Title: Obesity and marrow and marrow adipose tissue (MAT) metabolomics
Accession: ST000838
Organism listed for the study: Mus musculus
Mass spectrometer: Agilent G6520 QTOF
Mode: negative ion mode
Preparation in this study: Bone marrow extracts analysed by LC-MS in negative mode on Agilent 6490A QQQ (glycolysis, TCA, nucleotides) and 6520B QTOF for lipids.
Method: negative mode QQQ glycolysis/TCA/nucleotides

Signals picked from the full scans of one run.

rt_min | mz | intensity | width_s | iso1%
19.42 | 427.015 | 8.5e3 | 24 | -
19.71 | 279.233 | 1.6e4 | 112 | 23
19.71 | 303.233 | 9.4e3 | 96 | 22
19.72 | 128.035 | 7.7e3 | 46 | -
19.77 | 313.065 | 9.9e4 | 41 | 11
19.77 | 627.139 | 3.9e4 | 38 | 23
19.77 | 335.047 | 2.2e4 | 4 | 13
19.77 | 665.094 | 1.0e4 | 4 | 29
19.77 | 649.119 | 8.3e3 | 4 | 29
19.79 | 329.039 | 5.7e4 | 58 | 13
19.79 | 957.186 | 1.0e4 | 33 | 36
19.81 | 643.113 | 4.2e4 | 49 | 26
19.81 | 351.025 | 9.0e3 | 33 | 15
19.84 | 659.087 | 1.9e4 | 51 | -
20.01 | 621.131 | 1.1e5 | 46 | -
20.02 | 623.132 | 1.5e4 | 46 | -
20.10 | 622.134 | 2.7e4 | 46 | -
20.12 | 187.073 | 8.4e3 | 34 | -
20.15 | 291.084 | 2.7e6 | 47 | 12
20.15 | 605.157 | 1.4e5 | 41 | 24
20.15 | 247.093 | 2.3e4 | 32 | -
20.17 | 159.113 | 7.6e3 | 40 | 11
20.20 | 273.073 | 1.2e4 | 47 | -
20.32 | 173.008 | 1.4e4 | 7 | -
20.32 | 351.024 | 9.1e3 | 6 | 15
20.34 | 766.838 | 7.6e3 | 10 | 74
20.45 | 248.973 | 3.0e4 | 32 | -
20.52 | 294.994 | 9.4e3 | 15 | 14
20.54 | 191.020 | 5.1e5 | 12 | 7
20.54 | 111.008 | 5.3e4 | 13 | 6
20.54 | 421.003 | 1.1e4 | 8 | 14
20.55 | 405.029 | 1.8e4 | 8 | 16
20.55 | 197.040 | 8.1e3 | 12 | -
20.55 | 442.985 | 6.7e3 | 9 | 18
20.64 | 129.019 | 4.6e4 | 9 | 7
20.64 | 173.008 | 3.1e4 | 9 | 8
20.64 | 85.029 | 1.1e4 | 10 | 6
20.67 | 184.985 | 7.2e3 | 8 | -
20.83 | 291.084 | 2.7e4 | 6 | 13
21.51 | 426.023 | 1.4e4 | 9 | 17
